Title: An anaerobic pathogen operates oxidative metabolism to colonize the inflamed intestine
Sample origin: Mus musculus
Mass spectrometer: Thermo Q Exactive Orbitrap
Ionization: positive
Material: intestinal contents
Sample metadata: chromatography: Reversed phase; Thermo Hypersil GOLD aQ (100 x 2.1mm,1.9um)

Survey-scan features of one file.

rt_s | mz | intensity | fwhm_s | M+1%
84 | 294.6769 | 7.7e5 | 2 | -
84 | 231.1837 | 7.6e5 | 2 | -
84 | 216.6265 | 7.5e5 | 2 | -
84 | 274.0921 | 7.5e5 | 2 | -
84 | 233.1134 | 7.4e5 | 2 | -
84 | 140.0344 | 6.9e6 | 2 | 7
84 | 166.1208 | 6.6e6 | 3 | 18
84 | 113.0345 | 6.1e6 | 2 | 5
84 | 259.1290 | 6.1e6 | 2 | 10
84 | 104.0530 | 3.3e6 | 2 | -
84 | 112.0393 | 2.5e6 | 2 | -
84 | 187.1079 | 2.3e6 | 2 | -
84 | 157.1337 | 1.9e6 | 2 | -
84 | 359.1561 | 1.9e6 | 3 | 17
84 | 260.1970 | 1.9e6 | 3 | -
84 | 144.1021 | 1.7e6 | 2 | -
84 | 312.1112 | 1.6e6 | 6 | 24
84 | 154.0976 | 1.5e6 | 2 | -
84 | 126.0550 | 1.5e6 | 2 | -
84 | 252.1708 | 1.2e6 | 2 | -
84 | 176.0555 | 1.2e6 | 3 | -
84 | 235.1191 | 1.2e6 | 2 | -
84 | 242.1136 | 1.2e6 | 2 | -
84 | 202.6108 | 1.1e6 | 2 | -
84 | 217.1185 | 1.0e6 | 7 | -
84 | 310.1761 | 9.9e5 | 2 | -
84 | 172.1192 | 9.2e5 | 2 | -
84 | 316.1505 | 9.0e5 | 2 | -
84 | 122.0237 | 9.0e5 | 2 | -
84 | 206.1025 | 8.5e5 | 2 | -
84 | 266.0885 | 8.5e5 | 2 | -
84 | 267.1502 | 8.5e5 | 2 | -
84 | 209.1264 | 8.2e5 | 3 | -
84 | 132.1020 | 7.9e5 | 2 | -
84 | 272.1241 | 7.9e5 | 2 | -
84 | 187.1318 | 7.4e5 | 2 | -
85 | 283.1402 | 1.0e6 | 2 | -
85 | 227.1392 | 8.6e5 | 3 | -
85 | 491.2470 | 2.4e6 | 3 | 22
85 | 361.2445 | 2.2e6 | 3 | 22
85 | 208.6347 | 1.1e6 | 3 | -
85 | 352.1729 | 9.9e5 | 2 | -
85 | 251.1139 | 7.3e5 | 2 | -
85 | 458.1882 | 3.9e6 | 3 | 19
85 | 331.2340 | 3.1e6 | 3 | 17
85 | 173.1161 | 2.5e6 | 2 | 14
85 | 515.2099 | 2.2e6 | 3 | 23
85 | 283.1290 | 2.1e6 | 3 | -
85 | 345.2246 | 1.1e6 | 2 | -
85 | 208.0640 | 8.6e5 | 3 | -
85 | 232.1405 | 7.2e5 | 2 | -
86 | 170.0813 | 2.6e6 | 3 | 10
86 | 264.0981 | 8.7e5 | 2 | -
86 | 300.1191 | 7.7e5 | 3 | -
86 | 184.0607 | 5.7e6 | 2 | 9
86 | 158.0926 | 3.1e6 | 2 | -
86 | 154.0500 | 1.1e6 | 2 | -
86 | 162.0951 | 1.0e6 | 2 | -
86 | 238.1551 | 2.5e6 | 2 | 13
86 | 86.0354 | 1.3e6 | 2 | -
86 | 215.1029 | 3.2e6 | 3 | 9
86 | 246.1449 | 1.8e6 | 4 | 13
86 | 226.1075 | 1.2e6 | 3 | -
87 | 268.0930 | 8.3e6 | 2 | 12
87 | 200.1032 | 2.7e6 | 4 | 11
87 | 186.1239 | 2.2e6 | 2 | 8
87 | 541.2732 | 1.9e6 | 2 | 22
87 | 346.0912 | 1.8e6 | 2 | 16
87 | 183.0948 | 1.3e6 | 2 | -
87 | 174.0763 | 1.2e6 | 3 | -
87 | 136.0619 | 1.0e6 | 2 | -
87 | 365.1821 | 2.5e6 | 2 | 16
87 | 156.0770 | 1.5e6 | 3 | -
87 | 264.0538 | 7.2e5 | 2 | -
87 | 213.1235 | 4.4e6 | 3 | 11
87 | 245.1608 | 2.3e6 | 2 | 13
87 | 309.1670 | 1.2e6 | 2 | 14
87 | 195.1292 | 1.1e6 | 3 | 21
87 | 189.1147 | 1.1e6 | 2 | 22
87 | 267.1453 | 1.1e6 | 3 | -
87 | 216.0981 | 7.9e5 | 3 | -
87 | 131.0639 | 7.4e5 | 3 | -
87 | 291.1551 | 3.4e6 | 3 | 14
87 | 346.1246 | 1.9e6 | 7 | 19
87 | 375.2351 | 9.2e5 | 2 | -
87 | 341.1457 | 7.6e5 | 3 | -
88 | 317.2184 | 1.7e6 | 2 | 22
88 | 184.1083 | 1.0e6 | 3 | -
88 | 261.0970 | 3.5e6 | 3 | 11
88 | 219.1341 | 2.8e6 | 3 | 10
88 | 243.6374 | 1.5e6 | 3 | 20
88 | 227.1028 | 1.2e6 | 3 | -
88 | 201.6268 | 9.0e5 | 3 | 22
88 | 160.1082 | 8.9e5 | 2 | -
88 | 259.1402 | 8.7e5 | 3 | -
88 | 331.1656 | 7.2e5 | 3 | -
88 | 180.1239 | 3.8e6 | 2 | 15
88 | 203.1393 | 1.6e6 | 3 | -
88 | 162.0762 | 1.1e6 | 3 | -
88 | 402.2460 | 8.6e5 | 3 | 23
88 | 269.1496 | 3.4e6 | 3 | 13
88 | 180.1365 | 2.9e6 | 2 | 19
88 | 359.2401 | 2.7e6 | 2 | 21
88 | 110.0600 | 2.6e6 | 2 | 8
88 | 362.0860 | 9.4e5 | 2 | -
89 | 147.5944 | 2.4e6 | 3 | -
89 | 292.1292 | 1.9e6 | 2 | 13
89 | 359.2652 | 8.2e5 | 2 | -
89 | 294.1813 | 3.6e6 | 2 | 16
89 | 289.1507 | 3.4e6 | 3 | 11
89 | 389.2395 | 1.9e6 | 3 | 17
89 | 212.0531 | 1.7e6 | 3 | 14
89 | 212.1031 | 1.4e6 | 2 | -
89 | 148.0606 | 1.4e6 | 3 | -
89 | 91.0546 | 1.1e6 | 2 | -
89 | 298.1762 | 7.4e5 | 8 | 20
89 | 371.1450 | 7.7e6 | 2 | 18
89 | 123.0441 | 3.3e6 | 2 | 8
89 | 172.0606 | 2.5e6 | 3 | 8
89 | 119.0492 | 1.8e6 | 3 | 7
89 | 195.1236 | 1.7e6 | 2 | 16
89 | 147.0442 | 1.6e6 | 3 | 9
89 | 186.1183 | 1.2e6 | 3 | -
89 | 288.1918 | 1.2e6 | 3 | 14
89 | 95.0494 | 8.0e5 | 3 | -
90 | 269.1609 | 2.5e6 | 2 | 13
90 | 445.2771 | 7.9e5 | 3 | 23
90 | 363.1549 | 7.7e5 | 2 | -
90 | 401.1668 | 1.9e6 | 3 | 21
90 | 460.2767 | 1.1e6 | 2 | 22
90 | 223.1422 | 8.4e5 | 3 | 21
90 | 279.1010 | 7.8e5 | 3 | -
91 | 252.1093 | 7.4e6 | 2 | 11
91 | 260.1606 | 2.8e6 | 2 | 12
91 | 230.6421 | 1.7e6 | 3 | -
91 | 250.0936 | 7.8e5 | 2 | -
91 | 152.0568 | 5.4e6 | 2 | 5
91 | 200.1031 | 3.8e6 | 3 | 8
91 | 375.1917 | 3.2e6 | 3 | 25
91 | 282.0834 | 2.2e6 | 2 | 10
91 | 375.2238 | 1.5e6 | 2 | 15
91 | 242.1136 | 1.2e6 | 3 | 13
91 | 240.0868 | 9.9e5 | 3 | 14
91 | 270.1813 | 9.6e5 | 2 | 17
91 | 365.1743 | 8.7e5 | 3 | 17
91 | 417.2457 | 7.2e5 | 2 | 30
92 | 188.1157 | 1.3e6 | 2 | 14
92 | 345.2245 | 1.2e6 | 3 | -
92 | 141.0340 | 4.7e6 | 1 | -
92 | 173.1161 | 1.3e6 | 3 | 21
92 | 450.1620 | 9.1e5 | 2 | 22
92 | 230.1137 | 1.6e6 | 3 | 10
92 | 552.1800 | 1.1e6 | 2 | 24
92 | 256.0816 | 7.9e5 | 3 | 14
93 | 297.1446 | 3.8e6 | 3 | 15
93 | 219.1341 | 2.8e6 | 3 | 11
93 | 542.1609 | 7.9e5 | 2 | -
93 | 311.1237 | 7.3e5 | 3 | -
93 | 273.0762 | 5.8e6 | 3 | 13
93 | 141.0340 | 7.5e6 | 2 | 6
93 | 174.1239 | 4.3e6 | 2 | 8
93 | 270.0855 | 7.9e5 | 3 | -
94 | 233.1497 | 4.6e6 | 3 | 11
94 | 288.1191 | 3.8e6 | 5 | 11
94 | 541.1572 | 3.6e6 | 2 | -
94 | 118.0863 | 2.3e6 | 10 | -
94 | 247.1290 | 1.8e6 | 3 | 12
94 | 291.0699 | 1.5e6 | 3 | 10
94 | 221.0956 | 1.1e6 | 3 | -
94 | 138.0430 | 1.0e6 | 3 | -
94 | 559.1510 | 9.4e5 | 3 | 23
94 | 259.1290 | 2.6e6 | 5 | 12
94 | 524.1739 | 1.9e6 | 2 | 20
94 | 359.2653 | 1.2e6 | 2 | 19
94 | 501.2304 | 7.6e5 | 2 | 22
94 | 256.0929 | 5.0e6 | 3 | 11
94 | 180.1364 | 3.8e6 | 3 | 19
94 | 198.0763 | 9.1e5 | 4 | -
94 | 226.1551 | 8.2e5 | 3 | -
94 | 102.1279 | 7.7e5 | 2 | -
94 | 449.2395 | 9.9e5 | 3 | 23
94 | 225.1235 | 8.9e5 | 6 | 21
95 | 172.1082 | 6.4e6 | 2 | 9
95 | 283.1402 | 1.2e6 | 3 | -
96 | 324.1918 | 7.9e5 | 3 | 17
96 | 215.1393 | 2.7e6 | 3 | 11
96 | 260.1607 | 3.1e6 | 3 | 13
96 | 159.1494 | 1.9e6 | 2 | 9
96 | 273.1194 | 1.6e6 | 3 | 14
97 | 237.1454 | 1.0e6 | 2 | 22
97 | 205.1186 | 6.4e6 | 3 | 9
97 | 233.1085 | 3.5e6 | 4 | 21
97 | 300.1192 | 2.4e6 | 3 | 12
97 | 140.0820 | 8.8e5 | 3 | -
97 | 212.0919 | 8.2e5 | 3 | -
97 | 194.1396 | 7.9e5 | 2 | 22
97 | 167.0566 | 7.2e5 | 3 | -
97 | 333.1769 | 1.3e6 | 3 | 10
97 | 625.1590 | 9.9e5 | 3 | 25
97 | 161.5975 | 7.5e5 | 3 | 17
97 | 465.2096 | 4.4e6 | 3 | 20
97 | 620.2036 | 1.5e6 | 3 | 27
97 | 151.0617 | 1.2e6 | 2 | -
97 | 322.1875 | 1.0e6 | 2 | 18
97 | 342.1662 | 7.9e5 | 3 | 19
97 | 258.1240 | 7.8e5 | 2 | -
98 | 269.1610 | 2.7e6 | 3 | 13
98 | 221.0924 | 2.6e6 | 3 | 11
98 | 270.1086 | 1.0e6 | 6 | 11
98 | 224.1111 | 7.3e5 | 3 | 16
98 | 152.0569 | 2.4e6 | 2 | 6
98 | 268.1042 | 2.2e6 | 3 | 12
98 | 138.0915 | 1.0e6 | 2 | -
98 | 121.0649 | 2.1e6 | 2 | 8
98 | 101.0235 | 1.5e6 | 3 | -
98 | 206.1026 | 1.1e6 | 3 | 9
98 | 186.1127 | 7.2e5 | 3 | -
98 | 142.0977 | 2.2e6 | 3 | 7
98 | 294.1185 | 1.1e6 | 3 | 12
99 | 178.0899 | 5.9e6 | 1 | -
99 | 208.0719 | 1.2e6 | 2 | 11
99 | 174.1240 | 1.3e6 | 2 | 8
99 | 375.2240 | 9.6e5 | 3 | 16
99 | 188.1158 | 9.0e5 | 2 | 18
99 | 259.0815 | 1.1e6 | 2 | 10
99 | 178.0899 | 7.5e6 | 2 | 8
99 | 232.1295 | 2.3e6 | 3 | 11
99 | 247.1291 | 2.1e6 | 3 | 12
99 | 260.1971 | 1.8e6 | 2 | 12
99 | 206.0848 | 1.1e6 | 3 | 14
100 | 196.0971 | 1.4e6 | 3 | 11
100 | 253.1185 | 1.1e6 | 3 | -
100 | 252.1450 | 8.4e5 | 3 | 22
100 | 246.1451 | 2.9e6 | 3 | 10
100 | 277.0934 | 8.3e5 | 3 | 12
100 | 266.1865 | 2.0e6 | 3 | 16
100 | 232.0454 | 1.4e6 | 4 | -
100 | 132.0657 | 7.2e5 | 3 | -
101 | 132.1020 | 5.2e6 | 1 | -
101 | 86.0969 | 2.6e6 | 1 | -
101 | 198.0876 | 1.0e6 | 3 | 9
101 | 153.0661 | 3.3e6 | 3 | 7
101 | 147.6126 | 2.6e6 | 3 | -
101 | 180.1365 | 1.9e6 | 3 | 18
101 | 107.0492 | 7.6e5 | 3 | -
101 | 554.2209 | 7.4e5 | 5 | 23
102 | 294.2178 | 6.0e6 | 3 | 16
102 | 139.0994 | 1.8e6 | 3 | -
102 | 332.1453 | 9.3e5 | 11 | -
102 | 233.1498 | 6.5e6 | 3 | 10
102 | 331.1850 | 8.1e5 | 2 | 31
103 | 137.0460 | 3.6e6 | 3 | 5
103 | 276.1555 | 1.1e6 | 3 | 13
103 | 257.1133 | 9.0e5 | 3 | 14
103 | 302.1347 | 7.2e5 | 8 | 28
103 | 194.1396 | 1.4e6 | 3 | 19
104 | 371.2290 | 2.1e6 | 4 | 20
104 | 344.6905 | 1.4e6 | 3 | 40
104 | 173.0810 | 1.0e6 | 3 | 10
104 | 387.2715 | 8.2e5 | 3 | -
104 | 281.6347 | 8.1e5 | 4 | 34
104 | 198.0763 | 1.2e6 | 4 | 10
104 | 175.1079 | 3.5e6 | 1 | -
104 | 212.1157 | 1.1e6 | 3 | 21
104 | 118.0862 | 2.2e6 | 2 | -
104 | 254.1612 | 1.9e6 | 3 | 12
104 | 313.1506 | 8.9e5 | 3 | 12
105 | 237.0905 | 8.7e5 | 3 | 15
105 | 288.2031 | 8.4e5 | 3 | 14
105 | 403.2301 | 7.3e5 | 3 | 18
105 | 184.0606 | 4.2e6 | 1 | -
105 | 180.1364 | 2.5e6 | 3 | 20
105 | 200.1031 | 1.5e6 | 3 | 9
105 | 620.2035 | 1.3e6 | 4 | 26
105 | 359.2653 | 1.2e6 | 3 | 19
106 | 625.1589 | 1.0e6 | 4 | 24
106 | 229.1186 | 2.8e6 | 4 | 11
106 | 127.0503 | 1.2e6 | 3 | 7
106 | 264.1014 | 7.9e5 | 3 | 12
107 | 253.0820 | 2.2e6 | 3 | 11
107 | 140.0344 | 1.1e6 | 3 | -
107 | 261.1446 | 2.2e6 | 3 | 12
107 | 233.1134 | 1.3e6 | 3 | 11
107 | 160.0970 | 3.6e6 | 3 | 9
107 | 247.1290 | 3.3e6 | 4 | 12
107 | 190.1075 | 1.8e6 | 4 | -
107 | 260.1606 | 1.0e6 | 4 | 12
108 | 292.2020 | 2.2e6 | 3 | 17
108 | 147.0442 | 7.8e5 | 3 | 13
109 | 244.2022 | 2.3e6 | 3 | 12
109 | 234.0875 | 1.7e6 | 3 | 14
109 | 217.1549 | 1.4e6 | 5 | -
109 | 273.1446 | 1.3e6 | 3 | 16
109 | 475.2877 | 7.4e5 | 3 | 24
109 | 140.0820 | 6.3e6 | 3 | 6
109 | 187.1555 | 1.1e6 | 3 | 8
109 | 238.1475 | 8.3e5 | 3 | -
110 | 283.1402 | 2.3e6 | 3 | 14
110 | 86.0969 | 7.2e6 | 1 | -
110 | 342.1660 | 1.9e6 | 3 | 17
110 | 169.0610 | 1.9e6 | 2 | 8
110 | 146.0813 | 1.1e6 | 3 | -
111 | 260.1970 | 3.0e6 | 3 | 12
111 | 118.0862 | 2.0e6 | 7 | -
111 | 296.1606 | 8.3e5 | 3 | 15
111 | 294.2177 | 2.2e6 | 3 | 16
111 | 188.0919 | 1.4e6 | 4 | 10
111 | 207.0800 | 1.2e6 | 3 | 11
111 | 294.1547 | 8.3e5 | 9 | 18
113 | 494.2104 | 5.3e6 | 3 | 20
113 | 271.1289 | 8.4e5 | 4 | -
114 | 228.0504 | 3.3e6 | 5 | 12
114 | 221.0956 | 1.4e6 | 3 | 11
114 | 237.0871 | 9.8e5 | 3 | 14
114 | 212.1031 | 4.3e6 | 4 | -
114 | 307.1224 | 1.1e6 | 3 | 19
114 | 345.1810 | 9.4e5 | 3 | 21
114 | 259.0926 | 9.4e5 | 2 | 11
115 | 127.0503 | 8.2e5 | 3 | -
115 | 118.0862 | 1.9e6 | 3 | -
115 | 410.1672 | 2.6e6 | 3 | 20
115 | 186.0763 | 1.2e6 | 4 | 9
115 | 159.1494 | 1.0e6 | 3 | 11
116 | 273.1446 | 1.8e6 | 3 | 13
116 | 298.1147 | 1.4e6 | 3 | 12
116 | 203.1393 | 5.7e6 | 3 | 11
116 | 154.0500 | 2.1e6 | 3 | 8
116 | 215.1393 | 2.8e6 | 4 | -
116 | 113.9637 | 7.8e5 | 68 | -
117 | 151.0966 | 1.2e6 | 1 | -
117 | 261.1447 | 3.1e6 | 3 | 14
117 | 285.1558 | 1.1e6 | 5 | -
118 | 437.1885 | 1.8e6 | 4 | 9
118 | 196.0639 | 1.6e6 | 1 | -
118 | 150.0551 | 8.7e5 | 1 | -
118 | 108.5453 | 7.3e5 | 4 | -
118 | 436.1945 | 2.0e6 | 4 | 7
118 | 347.1925 | 8.2e5 | 3 | 16
118 | 288.2030 | 7.7e5 | 4 | -
119 | 151.0966 | 2.8e6 | 3 | 8
119 | 168.1232 | 1.5e6 | 3 | 9
119 | 182.0814 | 1.3e6 | 3 | 12
119 | 190.1075 | 1.4e6 | 1 | -
119 | 150.0551 | 1.4e6 | 2 | 10
120 | 269.1133 | 1.3e6 | 4 | 14
120 | 218.0459 | 8.5e5 | 3 | 8
120 | 126.0220 | 3.3e6 | 2 | 2
120 | 190.1075 | 2.4e6 | 1 | -
120 | 221.0922 | 8.5e5 | 4 | 14
121 | 737.3201 | 8.0e5 | 4 | 34
121 | 160.0759 | 1.3e6 | 3 | 12
122 | 226.1188 | 1.6e6 | 4 | 19
122 | 189.1236 | 2.2e6 | 3 | 10
123 | 299.1351 | 1.5e6 | 4 | -
123 | 213.0872 | 1.6e6 | 4 | 10
123 | 206.1025 | 1.4e6 | 3 | 11
123 | 214.1188 | 1.3e6 | 4 | 10
123 | 296.1242 | 9.2e5 | 4 | 14
123 | 98.5123 | 9.8e5 | 52 | -
124 | 301.1507 | 1.2e6 | 4 | 16
124 | 144.0657 | 8.3e5 | 5 | -
125 | 160.1334 | 1.4e6 | 5 | 8
125 | 190.1075 | 2.6e6 | 7 | -
125 | 239.1028 | 1.3e6 | 4 | 12
126 | 217.4591 | 1.3e6 | 4 | 29
126 | 325.6847 | 1.6e6 | 3 | -
127 | 284.1605 | 8.0e5 | 5 | 13
127 | 294.1814 | 1.1e6 | 4 | 15
127 | 159.0766 | 1.1e6 | 3 | 8
127 | 253.1184 | 1.2e6 | 4 | 14
128 | 318.1660 | 9.2e5 | 4 | 16
128 | 310.1398 | 8.5e5 | 4 | -
128 | 180.1021 | 2.7e6 | 4 | -
128 | 204.0869 | 1.9e6 | 6 | -
130 | 203.1393 | 5.2e6 | 4 | 10
130 | 317.1821 | 8.3e5 | 4 | 15
131 | 306.1483 | 9.5e5 | 4 | 14
131 | 283.1402 | 9.4e5 | 4 | 13
134 | 259.1290 | 8.7e5 | 4 | 13
134 | 324.2282 | 1.0e6 | 4 | 18
135 | 388.1537 | 7.6e5 | 4 | 17
136 | 303.1453 | 1.3e6 | 3 | -
136 | 245.1610 | 7.9e5 | 4 | 13
137 | 417.2344 | 8.6e5 | 4 | 18
137 | 189.1235 | 1.9e6 | 3 | 8
137 | 224.1031 | 8.2e5 | 4 | 11
137 | 190.1076 | 2.1e6 | 4 | 9
137 | 182.0926 | 1.6e6 | 4 | 9
138 | 253.1184 | 9.7e5 | 4 | 14
138 | 263.1030 | 1.0e6 | 3 | 10
138 | 247.1112 | 9.6e5 | 4 | 12
140 | 187.1443 | 1.8e6 | 3 | 21
140 | 311.1238 | 9.8e5 | 4 | 14
143 | 194.0675 | 2.7e6 | 3 | 7
143 | 188.1283 | 7.8e5 | 4 | 11
143 | 196.1225 | 7.6e5 | 4 | 18
144 | 255.1453 | 2.4e6 | 4 | 12
146 | 85.0846 | 1.9e6 | 28 | -
146 | 263.0963 | 1.3e6 | 4 | 12
147 | 229.1549 | 1.2e6 | 3 | 11
